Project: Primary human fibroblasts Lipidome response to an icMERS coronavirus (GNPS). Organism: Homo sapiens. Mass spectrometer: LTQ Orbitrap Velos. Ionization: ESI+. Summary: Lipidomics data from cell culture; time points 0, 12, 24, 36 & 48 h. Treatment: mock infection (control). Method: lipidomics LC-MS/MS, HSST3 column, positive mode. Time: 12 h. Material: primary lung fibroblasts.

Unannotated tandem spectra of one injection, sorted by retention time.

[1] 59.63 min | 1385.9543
694.359	19
705.402	52
708.336	22
887.609	22
1020.904	96
1111.910	54
1145.287	20
1183.189	100
1355.098	32
1369.549	23

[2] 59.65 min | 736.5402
125.000	5
184.073	100
185.076	22
186.077	10
294.314	32
295.318	29
296.321	6
439.196	6
495.262	19
551.334	5

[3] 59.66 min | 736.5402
184.047	35
185.011	8
294.345	23
551.746	2
607.538	4
663.506	100
664.341	7
692.773	2
718.876	5
719.712	2

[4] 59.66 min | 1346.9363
393.448	15
434.527	10
472.361	12
657.820	30
728.517	11
762.720	15
982.807	20
1053.462	14
1143.916	100
1288.945	16

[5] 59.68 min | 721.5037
184.088	100
185.204	6
493.681	3
560.002	1
578.582	2
579.685	38
580.669	67
581.392	5
663.652	2

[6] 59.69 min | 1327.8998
495.411	24
496.478	21
551.461	11
552.405	24
607.556	19
608.486	35
609.452	14
663.572	46
664.601	100
665.654	58

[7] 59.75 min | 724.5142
311.310	25
361.406	18
364.276	53
386.332	4
599.757	4
663.721	8
664.552	27
665.640	100
681.657	36
706.570	24

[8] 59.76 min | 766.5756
184.066	12
378.356	100
389.340	48
390.345	6
585.697	11
586.709	6
611.585	5
625.659	45
707.702	8
748.637	25

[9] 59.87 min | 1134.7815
507.464	71
534.564	54
648.762	72
768.721	59
929.096	66
983.032	63
1023.122	68
1090.829	61
1116.472	67
1117.428	100

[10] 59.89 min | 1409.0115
358.006	52
580.473	31
756.201	30
810.873	56
1030.971	33
1118.869	37
1245.131	29
1261.011	100
1391.163	28
1392.406	57

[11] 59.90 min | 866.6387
183.992	100
185.007	36
186.042	9
204.128	15
262.061	17
506.464	9
611.657	14
681.743	68
806.726	15
848.873	16

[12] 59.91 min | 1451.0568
605.714	60
607.618	48
746.802	35
747.791	100
749.610	81
931.740	36
971.383	42
1032.768	31
1160.080	44
1351.632	37

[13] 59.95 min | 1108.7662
325.396	100
529.450	48
958.332	52
968.860	34
981.963	36
989.991	53
1062.873	67
1078.455	46
1091.078	72
1100.451	71

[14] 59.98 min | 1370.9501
678.716	28
759.700	28
787.816	100
788.832	70
931.069	66
995.973	64
1001.862	27
1235.344	48
1245.463	37
1354.040	31

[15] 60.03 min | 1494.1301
184.072	100
495.241	13
552.310	6
605.546	43
606.550	66
607.378	6
607.552	32
834.254	4
1157.897	9
1269.150	7

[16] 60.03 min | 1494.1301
605.658	62
606.640	100
607.612	51
608.739	1
745.480	1
746.676	38
747.664	57
748.657	31
749.466	1
762.766	1

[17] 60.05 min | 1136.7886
281.714	37
309.359	52
311.353	100
498.516	53
528.567	47
1033.018	36
1063.243	34
1076.928	37
1080.231	40
1119.138	43

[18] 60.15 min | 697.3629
209.206	2
305.322	15
323.338	100
324.115	2
340.007	23
566.705	3
678.058	1
678.990	7
680.326	87

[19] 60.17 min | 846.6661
184.047	34
591.679	6
661.694	100
663.662	8
705.689	51
786.812	7
787.774	23
788.818	31
828.262	5
828.942	18

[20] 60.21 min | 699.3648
323.399	50
324.350	16
325.391	27
340.048	7
341.098	6
342.078	15
568.885	5
680.160	2
681.296	12
682.417	100

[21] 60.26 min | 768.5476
163.972	2
378.361	2
379.362	3
605.770	2
627.654	100
628.649	2
637.938	2
645.683	3
709.664	12
725.610	51

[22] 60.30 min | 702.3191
313.372	2
339.343	23
364.341	100
390.356	14
392.381	10
584.831	5
585.864	2
683.869	8
684.732	26
685.619	2

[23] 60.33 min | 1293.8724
586.838	35
604.702	78
641.702	36
658.532	34
689.634	54
1053.999	26
1090.930	98
1231.177	43
1275.729	100
1276.356	86

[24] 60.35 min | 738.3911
361.337	26
378.350	72
558.744	20
576.769	8
597.646	12
663.567	73
665.589	17
695.620	100
720.736	32
721.633	10

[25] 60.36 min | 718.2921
184.023	39
339.324	18
340.317	21
378.329	85
379.327	92
380.353	14
392.338	14
577.623	100
699.665	33
700.683	14

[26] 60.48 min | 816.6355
184.040	100
185.028	28
186.027	9
631.722	3
675.652	2
685.631	7
757.581	11
773.611	5
798.749	7
799.726	2

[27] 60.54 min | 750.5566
184.113	31
361.389	25
364.347	98
387.412	30
390.300	78
392.316	38
607.615	31
609.647	100
663.492	33
732.844	60

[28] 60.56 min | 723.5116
184.024	15
185.031	5
364.331	3
599.595	19
663.618	25
664.535	100
667.662	16
704.722	7
705.760	24
706.601	14

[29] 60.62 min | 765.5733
104.107	1
125.000	6
184.073	100
185.076	33
186.077	24
187.080	3
250.251	1
262.252	16
263.255	9
280.264	2

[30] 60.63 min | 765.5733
184.023	100
185.010	33
186.034	27
262.287	27
584.662	39
585.654	56
603.786	16
624.583	12
667.571	21
747.495	15

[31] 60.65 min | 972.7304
172.803	7
184.073	100
227.198	9
264.268	49
283.263	12
311.293	10
525.297	6
605.528	7
630.613	11
677.796	7

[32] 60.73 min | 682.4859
327.296	22
328.272	17
439.354	26
440.444	33
552.587	36
626.751	15
646.739	16
663.966	17
664.781	100
665.778	22

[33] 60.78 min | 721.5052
184.090	100
371.106	15
578.777	4
579.746	6
580.709	21
606.759	6
646.957	3
663.794	4
703.769	13
704.776	9

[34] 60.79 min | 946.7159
120.875	6
184.073	37
252.269	11
264.268	100
282.278	19
603.661	6
604.598	13
666.931	6
777.064	7
838.155	6

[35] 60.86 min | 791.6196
104.107	1
124.999	3
184.073	100
185.076	33
186.077	24
187.080	3
264.268	1

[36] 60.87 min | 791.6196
184.009	100
185.025	44
186.048	30
187.020	5
606.650	11
611.718	13
629.735	4
650.639	5
748.641	4
773.845	4

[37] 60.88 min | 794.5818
184.010	33
526.501	3
614.705	5
632.707	2
639.667	5
652.669	2
653.635	100
735.641	25
751.591	20
776.739	5

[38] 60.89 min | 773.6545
184.079	59
185.060	2
631.756	8
632.698	100
633.342	4
755.013	1
755.814	12

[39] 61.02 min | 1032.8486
309.278	45
371.404	18
440.252	23
957.011	52
973.100	33
975.009	29
977.065	21
1001.003	33
1014.945	100
1016.012	33

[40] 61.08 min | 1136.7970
310.301	100
311.383	37
650.889	87
828.798	24
845.839	25
933.734	37
1047.071	28
1077.217	25
1119.104	71
1120.293	27

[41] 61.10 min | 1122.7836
293.269	26
519.570	26
792.710	26
858.240	22
870.750	24
935.087	24
993.022	28
1063.334	23
1091.117	24
1105.116	100

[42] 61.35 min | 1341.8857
709.527	51
715.808	46
826.825	78
973.841	55
1057.872	62
1067.410	85
1144.002	100
1212.234	58
1264.126	69
1268.053	58

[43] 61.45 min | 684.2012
149.045	29
221.084	34
225.042	32
239.094	22
285.009	22
299.061	18
341.017	54
355.069	63
359.028	100
429.088	41

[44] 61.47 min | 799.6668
184.013	100
184.859	3
657.696	3
658.692	56
659.601	1
739.728	2
740.705	5
756.592	1
781.761	28

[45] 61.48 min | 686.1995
149.044	56
221.084	48
225.042	45
341.017	48
343.015	52
355.069	44
357.067	52
359.028	87
360.028	51
361.025	100

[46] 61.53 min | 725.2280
361.295	25
364.287	100
365.248	18
601.642	13
627.692	15
665.573	15
666.657	15
669.584	15
706.707	28
707.714	41

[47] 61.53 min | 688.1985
149.044	38
225.042	29
343.014	49
357.066	58
359.032	33
360.028	37
361.025	100
362.025	39
363.023	41
431.086	32

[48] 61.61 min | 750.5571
184.023	26
361.411	29
364.298	100
387.364	42
390.283	91
392.320	36
609.780	33
626.760	87
663.642	13
732.539	75

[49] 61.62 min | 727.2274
364.373	26
595.825	14
596.813	22
609.768	41
667.963	13
683.688	100
684.785	32
691.782	16
708.815	22
709.928	56

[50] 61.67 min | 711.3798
319.358	20
337.329	100
340.006	26
342.329	4
580.704	13
612.654	5
655.668	4
665.612	5
692.771	15
694.256	85

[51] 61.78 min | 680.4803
606.819	8
620.861	8
622.859	12
623.707	8
624.673	41
645.040	15
645.842	23
662.156	40
662.942	100
663.776	44

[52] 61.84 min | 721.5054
184.020	100
184.892	9
365.360	91
366.381	23
579.505	10
580.675	15
591.534	19
702.901	14
703.770	22
704.805	15

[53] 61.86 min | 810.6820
124.999	2
146.981	22
184.073	100
605.547	8
626.581	4
627.590	24
750.570	1
751.479	2
751.589	10

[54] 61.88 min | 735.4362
184.028	76
184.968	6
322.026	22
361.395	31
379.392	100
592.756	2
593.683	8
594.685	4
716.757	7
718.293	47

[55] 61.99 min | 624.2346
149.044	62
221.084	100
222.084	47
225.042	90
226.042	41
239.094	66
240.095	35
295.102	39
296.103	31
299.061	34

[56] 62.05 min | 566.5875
267.294	100
281.306	39
282.289	17
299.327	13
300.345	15
309.350	42
310.332	21
327.365	13
547.704	10
548.668	27

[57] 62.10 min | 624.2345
149.044	58
167.055	17
221.083	100
225.042	93
239.094	66
281.050	25
295.102	36
299.061	42
355.068	9
369.120	10

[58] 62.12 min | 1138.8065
297.315	19
431.233	17
512.439	19
556.515	19
634.915	20
995.623	21
1036.555	19
1051.123	50
1062.268	20
1121.144	100

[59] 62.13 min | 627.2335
221.090	18
222.092	17
223.095	15
296.133	18
297.111	19
298.121	13
370.196	19
371.177	20
372.151	21
610.161	100

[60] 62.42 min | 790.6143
184.038	60
185.024	16
186.090	6
605.642	100
606.524	1
649.645	2
747.662	1
771.847	2
772.861	7
773.772	1

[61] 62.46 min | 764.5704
125.000	3
184.073	100
185.076	24
186.077	11

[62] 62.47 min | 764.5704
184.101	100
185.086	31
186.077	11
378.363	15
578.747	6
579.694	47
623.735	35
745.720	5
746.786	29
747.884	10

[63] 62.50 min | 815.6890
184.085	100
185.068	22
186.052	6
630.754	2
797.841	29

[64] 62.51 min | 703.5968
184.102	88
339.387	9
340.413	12
364.333	44
365.322	35
391.458	10
647.641	20
684.833	22
685.755	100
686.714	19

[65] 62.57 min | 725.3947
340.062	22
351.398	100
352.053	4
706.590	3
707.860	19
708.510	48

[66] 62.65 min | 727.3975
334.414	19
340.049	20
341.095	15
342.113	16
351.398	83
352.395	62
353.384	48
708.694	22
709.618	43
710.466	100

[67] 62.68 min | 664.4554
341.350	1
342.346	2
551.424	3
552.463	13
607.534	16
608.486	100
609.248	4
629.632	5
646.834	8
647.688	9

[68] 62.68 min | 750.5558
124.999	2
146.981	10
184.073	100
185.076	23
186.077	9
541.691	1
586.587	2
626.582	40

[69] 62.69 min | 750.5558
184.016	98
184.983	25
185.997	7
364.237	12
387.273	4
390.321	12
609.727	4
626.704	100
731.998	4
732.711	8

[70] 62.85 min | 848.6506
184.054	100
552.506	5
663.750	8
707.091	3
707.727	80
708.816	3
788.844	5
789.720	12
805.765	4
831.008	6

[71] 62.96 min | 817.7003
184.075	100
185.052	25
186.016	7
632.782	3
757.730	3
758.764	1
759.769	1
774.579	2
799.806	19
800.750	2

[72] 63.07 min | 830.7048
183.992	13
185.036	3
645.700	5
668.754	100
689.680	7
707.773	3
770.947	5
771.639	16
787.669	24
812.790	21

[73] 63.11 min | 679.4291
511.391	2
567.358	31
619.750	2
621.766	2
622.797	12
623.441	100
624.107	4
660.750	6
661.667	9
662.557	2

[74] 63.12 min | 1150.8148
501.510	17
548.469	100
569.672	8
590.434	9
992.830	20
1017.185	8
1050.087	12
1093.116	11
1114.946	9
1133.160	12

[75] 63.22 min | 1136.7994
629.933	26
630.862	47
647.770	26
648.851	26
649.844	40
878.139	28
975.055	61
1077.834	31
1101.148	29
1119.133	100

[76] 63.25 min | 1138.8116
489.281	21
498.459	26
514.521	21
562.435	35
1008.882	20
1065.227	24
1079.040	28
1095.160	19
1107.221	23
1120.984	100

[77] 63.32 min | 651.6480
588.824	4
591.713	6
592.876	5
593.732	86
595.510	5
615.741	3
616.768	7
632.898	21
633.789	69
634.712	100

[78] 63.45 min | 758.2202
149.045	64
184.073	90
221.084	39
225.042	31
281.051	61
299.061	100
341.017	40
355.069	45
359.028	71
415.036	54

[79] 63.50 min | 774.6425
184.066	96
185.075	2
390.375	3
589.733	1
633.716	100
634.799	1
714.752	2
731.638	5
756.007	3
756.862	7

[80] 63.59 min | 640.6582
426.513	5
524.656	11
538.678	12
552.691	12
566.693	11
580.741	8
594.749	4
604.731	5
622.080	4
622.795	100

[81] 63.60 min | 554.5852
145.070	4
173.055	20
201.082	76
219.085	6
479.576	15
501.596	7
519.621	26
535.677	14
536.698	36
537.639	100

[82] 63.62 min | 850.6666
184.010	64
667.693	9
709.700	91
710.442	3
763.580	6
790.712	24
791.721	100
792.598	3
807.732	3
832.842	5

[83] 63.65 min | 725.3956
333.340	26
340.032	26
351.335	100
364.276	12
365.285	6
608.701	5
666.573	8
669.696	9
706.906	19
708.268	79

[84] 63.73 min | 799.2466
184.104	56
659.830	100
677.151	6
740.831	15
741.876	26
754.630	7
757.769	13
764.403	7
781.996	27
783.023	28

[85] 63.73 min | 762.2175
149.044	13
184.073	100
185.076	10
283.048	8
299.061	11
300.061	6
301.058	13
357.066	6
361.025	11
417.034	7

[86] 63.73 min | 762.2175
184.045	73
281.046	60
282.041	47
283.065	83
431.125	56
432.133	36
433.128	34
505.203	100
506.182	60
507.178	100

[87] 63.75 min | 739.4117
340.027	18
347.352	28
365.374	100
366.235	2
370.424	32
608.835	15
683.648	5
720.057	2
721.069	10
722.266	63

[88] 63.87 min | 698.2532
149.044	62
167.055	19
221.084	100
225.042	85
239.094	65
281.050	31
295.102	44
299.061	54
355.069	11
369.121	20

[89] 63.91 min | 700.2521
149.044	80
221.083	100
223.080	34
225.042	93
227.038	31
239.094	71
281.050	29
295.102	28
299.061	45
301.058	28

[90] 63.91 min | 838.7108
98.984	1
124.999	6
146.981	13
184.073	100
185.076	3
633.575	1
655.620	4
773.540	2

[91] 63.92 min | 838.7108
184.007	13
653.645	40
655.684	9
658.774	3
697.714	18
761.621	8
778.815	7
779.689	100
791.648	19
820.810	19

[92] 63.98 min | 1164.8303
540.667	30
554.469	27
590.700	60
641.717	32
1076.998	31
1105.324	68
1110.986	31
1129.398	36
1146.973	60
1148.330	100

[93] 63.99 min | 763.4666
184.076	43
185.012	12
322.053	23
390.481	44
408.490	100
579.714	12
623.601	11
640.708	27
746.156	15
747.346	61

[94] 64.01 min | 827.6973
184.095	100
685.786	2
686.785	36
767.819	3
768.698	9
769.982	2
771.802	2
792.049	2
809.304	4
809.915	38

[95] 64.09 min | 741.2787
600.679	16
608.816	16
609.792	65
681.553	28
684.700	13
685.797	13
697.751	14
722.956	36
723.782	100
724.732	16

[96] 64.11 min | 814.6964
184.012	100
185.018	13
629.650	17
633.755	1
634.744	4
673.780	14
754.743	1
755.769	2
796.778	49

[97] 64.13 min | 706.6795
184.043	100
565.670	28
579.499	36
580.456	52
630.714	72
648.642	100
671.786	21
687.888	24
688.802	85
689.808	50

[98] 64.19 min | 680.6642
383.439	22
407.391	14
575.686	18
593.774	28
604.753	13
622.677	44
624.476	21
645.717	14
662.710	100
663.703	44

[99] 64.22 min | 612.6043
264.277	100
264.884	9
355.110	4
356.172	3
357.113	7
366.419	6
578.996	1
593.752	3
594.746	9
595.660	3

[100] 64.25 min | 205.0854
121.135	11
135.099	46
145.094	35
149.048	100
153.011	5
159.151	9
163.094	43
164.038	20
177.197	20
188.028	4

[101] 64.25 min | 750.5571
124.999	2
184.072	100
185.076	25
186.077	10
264.266	2
387.289	2
626.583	6

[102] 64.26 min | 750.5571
184.051	100
184.986	25
364.285	53
387.356	24
390.353	62
392.412	20
626.697	49
731.790	15
732.740	56
741.532	15

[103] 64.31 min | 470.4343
451.739	83
452.540	85
453.550	100
455.427	58

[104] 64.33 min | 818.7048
98.984	2
104.107	1
124.999	9
126.003	1
127.004	1
184.073	100
185.076	29
186.077	19
187.080	2

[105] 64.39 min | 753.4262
340.020	20
361.394	39
379.398	100
392.321	10
393.319	8
641.614	3
697.624	29
734.819	5
735.891	24
736.525	33

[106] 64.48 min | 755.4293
340.099	13
341.141	8
342.110	23
361.447	37
379.443	100
380.450	53
695.749	7
736.584	11
738.005	53
738.644	72

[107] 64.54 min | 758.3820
149.044	6
184.073	100
281.050	8
299.061	13
339.288	7
355.069	7
359.027	7
415.035	7
429.087	4
758.380	60

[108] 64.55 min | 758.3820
184.085	58
281.141	82
341.076	19
355.134	15
392.435	14
420.381	40
429.148	55
503.166	100
739.845	14
740.879	33

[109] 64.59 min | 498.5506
268.441	13
269.440	17
296.490	9
297.483	13
479.775	100

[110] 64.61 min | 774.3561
184.038	100
390.333	4
632.759	4
633.723	39
713.818	2
714.800	3
715.777	2
731.667	4
755.860	8
756.861	15

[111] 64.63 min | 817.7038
184.019	100
185.042	28
186.043	8
799.778	40
800.830	1

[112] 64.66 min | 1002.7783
106.900	5
110.987	5
184.072	16
224.978	19
265.988	14
266.988	100
323.201	5
350.318	5
488.307	4
916.544	4

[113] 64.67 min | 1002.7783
267.107	7
550.637	8
660.794	38
940.046	7
942.870	7
944.210	7
967.017	10
971.018	12
984.916	100
985.741	13

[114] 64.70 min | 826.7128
184.052	39
641.758	4
646.805	8
685.735	100
766.940	5
767.696	38
782.768	3
783.742	19
808.802	44
809.705	8

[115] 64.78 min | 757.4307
184.119	11
380.471	20
381.431	34
383.453	10
697.205	11
697.883	11
698.643	17
739.050	27
739.887	100
740.632	37

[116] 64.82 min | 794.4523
162.956	2
184.073	48
252.268	11
264.268	100
282.279	11
368.388	2
602.626	2
614.622	2
616.637	5
632.633	3

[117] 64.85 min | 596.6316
268.309	15
300.365	33
324.400	17
560.730	23
577.790	58
578.752	100
579.718	25

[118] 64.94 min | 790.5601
184.035	100
185.008	16
186.042	3
605.664	100
649.719	8
666.799	4
730.772	2
747.524	6
771.758	6
772.818	12
